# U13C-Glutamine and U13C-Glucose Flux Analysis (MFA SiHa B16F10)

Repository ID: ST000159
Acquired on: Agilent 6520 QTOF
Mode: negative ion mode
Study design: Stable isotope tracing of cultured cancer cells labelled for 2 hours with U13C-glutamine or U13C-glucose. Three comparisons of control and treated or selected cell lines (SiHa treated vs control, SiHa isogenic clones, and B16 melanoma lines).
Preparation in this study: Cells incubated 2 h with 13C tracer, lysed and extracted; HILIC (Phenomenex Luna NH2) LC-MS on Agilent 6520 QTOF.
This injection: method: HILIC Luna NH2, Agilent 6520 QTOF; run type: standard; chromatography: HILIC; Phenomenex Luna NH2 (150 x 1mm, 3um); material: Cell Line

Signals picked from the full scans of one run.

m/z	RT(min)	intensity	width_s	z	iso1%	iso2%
581.365	27.31	1.9e3	38	-	-	-
227.202	27.33	8.7e3	20	1	20	-
265.148	27.36	1.0e5	21	1	15	6
241.217	27.36	4.0e3	20	1	18	-
439.113	27.38	7.0e3	22	1	33	-
517.091	27.39	3.7e3	20	1	34	-
255.233	27.41	3.9e3	23	-	-	-
287.098	27.41	3.2e3	15	-	-	-
279.162	27.43	2.6e3	24	-	-	-
345.116	27.44	7.4e3	20	1	24	-
285.098	27.46	3.0e4	19	1	25	-
272.884	27.48	1.9e3	22	-	-	-
253.021	27.56	2.1e3	56	-	-	-
174.059	27.58	3.0e3	110	-	-	-
283.264	27.61	4.0e3	20	1	18	-
519.108	27.61	3.9e3	31	1	45	-
521.108	27.71	2.1e3	28	-	-	-
359.118	27.73	6.1e3	21	1	33	21
543.099	27.78	8.6e3	26	1	44	26
405.156	27.81	1.7e5	22	1	31	12
441.132	27.81	4.0e4	21	1	31	45
465.171	27.81	3.5e4	22	1	34	15
427.139	27.83	2.3e3	24	-	-	-
445.130	27.88	2.2e3	8	-	-	-
311.114	27.88	1.9e3	20	-	-	-
194.906	28.01	4.5e3	6	-	-	-
194.907	28.18	3.3e3	43	-	-	-
479.174	28.19	8.4e3	28	1	41	22
515.151	28.21	2.1e3	29	1	49	-
263.005	28.28	1.0e4	197	-	-	-
517.090	28.28	1.9e3	90	-	-	-
476.840	28.46	2.9e3	212	-	-	-
396.864	28.59	1.1e4	260	-	-	-
333.268	28.63	2.5e3	45	1	21	-
393.289	28.63	2.4e3	40	-	-	-
391.288	28.64	2.6e4	48	-	-	-
332.270	28.64	7.4e3	50	-	-	-
409.244	28.64	4.5e3	54	-	-	-
392.291	28.69	7.4e3	48	-	-	-
397.864	28.69	3.8e3	234	-	-	-
367.244	28.69	3.1e3	41	-	-	-
331.267	28.71	3.1e4	48	-	-	-
600.234	28.71	1.1e4	35	-	-	-
635.208	28.73	8.3e3	34	-	-	-
475.841	28.73	3.4e3	262	-	-	-
601.233	28.78	5.2e3	38	1	38	17
534.808	28.78	4.1e3	220	-	-	-
636.211	28.78	4.1e3	34	-	-	-
599.231	28.79	2.2e4	38	-	-	-
637.206	28.81	4.8e3	35	1	48	-
659.198	28.89	2.9e3	77	-	-	-
398.863	28.93	2.9e3	260	-	-	-
474.841	28.94	9.7e3	257	-	-	-
473.845	28.94	2.6e3	217	-	-	-
414.873	28.98	3.0e3	207	-	-	-
436.969	29.01	2.5e3	214	-	-	-
395.868	29.06	2.9e3	242	-	-	-
288.909	29.14	2.8e3	332	-	-	-
441.129	29.14	2.0e3	204	-	-	-
456.831	29.33	3.5e3	224	-	-	-
535.808	29.36	1.9e3	202	-	-	-
194.936	29.53	1.9e3	7	-	-	-
390.311	29.66	6.1e3	58	-	-	-
330.291	29.66	2.2e3	58	-	-	-
389.309	29.73	2.1e4	61	-	-	-
329.288	29.73	8.0e3	69	-	-	-
417.072	30.04	5.2e3	5	-	-	-
435.084	30.04	1.8e3	6	-	-	-
793.308	30.14	3.7e3	56	1	61	40
439.113	30.24	1.9e3	96	-	-	-
247.045	30.41	2.2e3	135	-	-	-
392.289	30.54	2.2e3	10	-	-	-
982.999	30.66	2.4e3	193	-	-	-
208.072	30.74	2.0e3	8	-	-	-
285.098	30.78	3.0e3	107	-	-	-
120.038	30.79	1.9e3	79	-	-	-
289.059	30.94	1.9e3	190	-	-	-
285.095	31.11	2.8e3	13	-	-	-
247.046	31.11	2.5e3	44	-	-	-
406.158	31.28	2.0e3	137	-	-	-
289.061	31.49	2.0e3	4	-	-	-
233.044	31.54	1.9e3	9	-	-	-
247.047	31.59	2.1e3	24	-	-	-
289.058	32.01	2.0e3	36	-	-	-
194.934	32.04	1.9e3	16	-	-	-
289.058	32.24	2.1e3	69	-	-	-
285.099	32.59	3.4e3	76	-	-	-
233.046	32.61	2.0e3	45	-	-	-
417.073	32.66	8.6e3	4	1	25	-
435.082	32.66	3.8e3	4	-	-	-
326.032	32.66	2.0e3	5	-	-	-
982.999	33.16	2.8e3	189	-	-	-
193.054	33.23	2.0e3	215	-	-	-
275.106	33.34	2.2e3	433	-	-	-
289.059	33.36	2.2e3	40	-	-	-
288.908	33.46	1.9e3	44	-	-	-
249.032	34.33	1.9e3	17	-	-	-
194.937	34.83	2.0e3	11	-	-	-
